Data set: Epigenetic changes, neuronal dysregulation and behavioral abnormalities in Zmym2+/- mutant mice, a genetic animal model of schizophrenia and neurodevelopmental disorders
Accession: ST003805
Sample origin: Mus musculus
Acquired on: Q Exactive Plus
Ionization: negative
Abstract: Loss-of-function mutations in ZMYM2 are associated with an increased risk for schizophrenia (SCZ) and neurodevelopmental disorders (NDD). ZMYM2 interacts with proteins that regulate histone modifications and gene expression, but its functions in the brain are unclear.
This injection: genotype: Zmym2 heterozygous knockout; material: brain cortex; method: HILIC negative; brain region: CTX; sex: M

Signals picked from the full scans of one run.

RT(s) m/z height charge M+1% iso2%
89 110.907 1.5e5 - - -
90 111.009 2.4e5 - - -
90 292.892 1.2e5 - - -
90 126.056 1.1e5 - - -
90 111.016 3.4e5 - - -
90 112.017 3.0e5 - - -
90 97.988 8.5e5 - - -
90 71.014 8.1e5 - - -
91 110.907 1.7e5 - - -
91 233.155 1.6e5 1 20 -
91 85.030 6.6e5 - - -
92 112.052 9.3e5 - - -
92 97.988 8.5e5 - - -
92 113.024 6.9e5 1 8 -
92 89.024 9.3e5 - - -
93 112.017 3.6e5 - - -
93 409.237 1.0e5 - - -
93 71.014 8.2e5 - - -
93 113.024 7.7e5 - - -
93 101.024 5.7e5 - - -
94 97.988 8.5e5 - - -
94 182.029 1.0e5 - - -
94 162.983 1.7e5 - - -
95 75.009 1.6e5 - - -
95 71.014 9.2e5 - - -
95 94.981 5.0e5 - - -
95 95.997 3.2e5 - - -
95 182.012 1.1e5 - - -
95 89.024 1.1e6 - - -
96 108.996 8.6e5 - - -
96 85.030 6.4e5 - - -
96 94.981 5.9e5 - - -
96 129.019 4.8e5 - - -
96 73.030 3.3e5 - - -
97 71.014 1.1e6 - - -
97 101.024 7.4e5 - - -
97 131.035 2.3e5 - - -
97 75.009 1.8e5 - - -
97 123.057 2.4e5 - - -
98 147.030 7.9e5 - - -
98 149.046 2.8e5 1 8 -
98 223.083 3.1e5 - - -
98 255.089 1.6e5 - - -
98 124.052 1.6e5 - - -
98 97.988 8.5e5 - - -
98 90.986 6.4e5 - - -
99 85.030 5.5e5 - - -
99 89.024 1.3e6 - - -
99 71.014 1.0e6 - - -
99 129.019 3.9e5 - - -
99 73.030 3.8e5 - - -
99 75.009 1.8e5 - - -
99 76.970 1.3e6 - - -
100 90.986 7.2e5 - - -
100 122.025 1.9e5 - - -
100 75.009 1.8e5 - - -
100 163.061 1.1e6 1 7 -
100 223.028 3.3e5 - - -
100 123.012 2.9e5 - - -
100 123.056 2.5e5 - - -
100 147.066 1.9e5 - - -
100 409.237 1.0e5 - - -
100 108.996 1.2e6 - - -
100 165.077 9.9e5 1 10 -
100 94.981 6.2e5 - - -
100 85.030 4.5e5 - - -
100 95.997 3.0e5 - - -
100 256.060 2.6e5 1 12 -
100 148.063 1.6e5 - - -
100 117.056 2.3e5 - - -
101 129.020 2.9e5 - - -
101 122.025 2.5e5 - - -
101 626.349 1.9e5 - - -
101 153.039 1.6e5 - - -
101 506.325 1.5e5 - - -
101 111.009 1.3e5 - - -
102 87.045 1.2e5 - - -
102 124.040 2.1e5 - - -
102 122.025 3.0e5 1 10 -
104 143.046 2.6e5 - - -
104 233.078 1.0e5 - - -
104 101.024 9.6e5 - - -
104 82.030 9.5e5 - - -
104 122.025 4.4e5 - - -
104 123.012 3.0e5 - - -
104 266.090 2.2e5 - - -
104 137.036 1.5e5 - - -
104 580.363 8.7e5 - - -
104 123.056 2.8e5 - - -
104 75.009 1.7e5 - - -
105 582.379 6.3e5 - - -
105 124.040 3.2e5 - - -
105 602.347 2.7e5 1 34 -
105 381.007 2.4e5 - - -
105 243.083 1.3e5 - - -
106 97.988 8.7e5 - - -
106 122.025 6.0e5 - - -
106 130.944 2.2e5 - - -
106 583.383 2.2e5 - - -
106 122.976 1.4e5 - - -
106 112.986 1.1e5 - - -
106 76.970 1.2e6 - - -
106 111.028 7.1e5 - - -
106 90.986 5.4e5 - - -
106 557.323 1.3e5 - - -
106 508.341 1.1e5 - - -
106 200.066 1.0e5 - - -
106 182.046 5.6e5 - - -
106 73.030 3.5e5 - - -
106 75.009 1.8e5 - - -
106 164.036 1.7e5 - - -
107 82.030 1.3e6 - - -
107 96.046 1.6e5 - - -
107 395.023 1.1e5 - - -
107 303.084 1.0e5 - - -
107 487.132 8.8e5 1 24 -
107 244.060 6.4e5 - - -
107 325.066 4.7e5 1 17 -
107 108.046 4.1e5 - - -
107 124.040 3.4e5 - - -
107 100.934 3.3e5 - - -
107 126.056 1.5e5 - - -
107 94.030 1.7e5 - - -
107 120.046 1.2e5 - - -
107 481.313 1.2e5 - - -
107 98.025 1.1e5 - - -
107 242.695 2.8e5 - - -
107 141.039 2.1e5 - - -
107 347.048 1.8e5 - - -
107 328.040 1.6e5 - - -
108 71.014 7.1e5 - - -
108 153.039 4.2e5 - - -
108 75.009 1.8e5 - - -
108 132.030 1.7e5 - - -
108 84.046 1.3e5 - - -
108 128.035 1.0e5 - - -
108 307.062 1.8e5 - - -
108 138.056 2.7e5 - - -
108 94.030 1.9e5 - - -
109 76.970 1.1e6 - - -
109 303.030 1.9e5 - - -
109 243.427 1.6e5 - - -
109 138.020 1.0e5 - - -
109 581.367 3.2e5 - - -
109 202.061 2.2e5 - - -
109 246.070 1.3e5 - - -
109 83.025 1.1e5 - - -
109 94.981 5.3e5 - - -
109 100.040 2.0e5 - - -
109 122.976 1.8e5 - - -
109 116.929 1.3e5 - - -
109 243.073 6.3e5 - - -
109 129.019 1.7e5 - - -
110 101.024 9.6e5 - - -
110 117.019 3.9e5 - - -
110 116.035 1.4e5 - - -
110 105.019 1.3e5 - - -
110 76.970 1.3e6 - - -
110 82.030 1.1e6 - - -
110 95.997 3.3e5 - - -
110 126.056 1.5e5 - - -
110 133.051 1.4e5 - - -
110 124.040 3.0e5 - - -
110 142.051 1.2e5 - - -
111 97.988 8.3e5 - - -
111 555.351 8.1e5 - - -
112 480.310 4.0e5 - - -
112 100.934 3.3e5 - - -
112 556.354 1.8e5 - - -
112 100.040 1.2e5 - - -
113 89.024 1.1e6 - - -
113 73.030 3.3e5 - - -
113 94.981 5.5e5 - - -
113 95.997 3.5e5 - - -
113 85.030 3.5e5 - - -
113 149.995 1.6e5 - - -
114 75.009 1.5e5 - - -
114 71.014 8.0e5 1 6 -
114 100.934 2.9e5 - - -
114 123.056 2.8e5 - - -
114 73.030 3.7e5 - - -
115 155.010 1.1e6 - - -
115 129.019 1.4e5 - - -
115 71.014 7.6e5 - - -
115 283.079 1.4e5 - - -
115 116.035 1.2e5 - - -
116 97.988 9.5e5 - - -
116 85.030 3.9e5 - - -
116 95.997 2.9e5 - - -
116 71.014 7.5e5 - - -
117 90.986 9.1e5 - - -
117 123.012 4.0e5 - - -
117 182.979 2.6e5 - - -
117 201.989 1.3e5 - - -
117 95.997 3.1e5 - - -
117 257.047 1.2e5 - - -
117 129.020 1.1e5 - - -
118 116.072 1.3e5 - - -
119 119.947 1.6e5 - - -
119 90.986 5.6e5 - - -
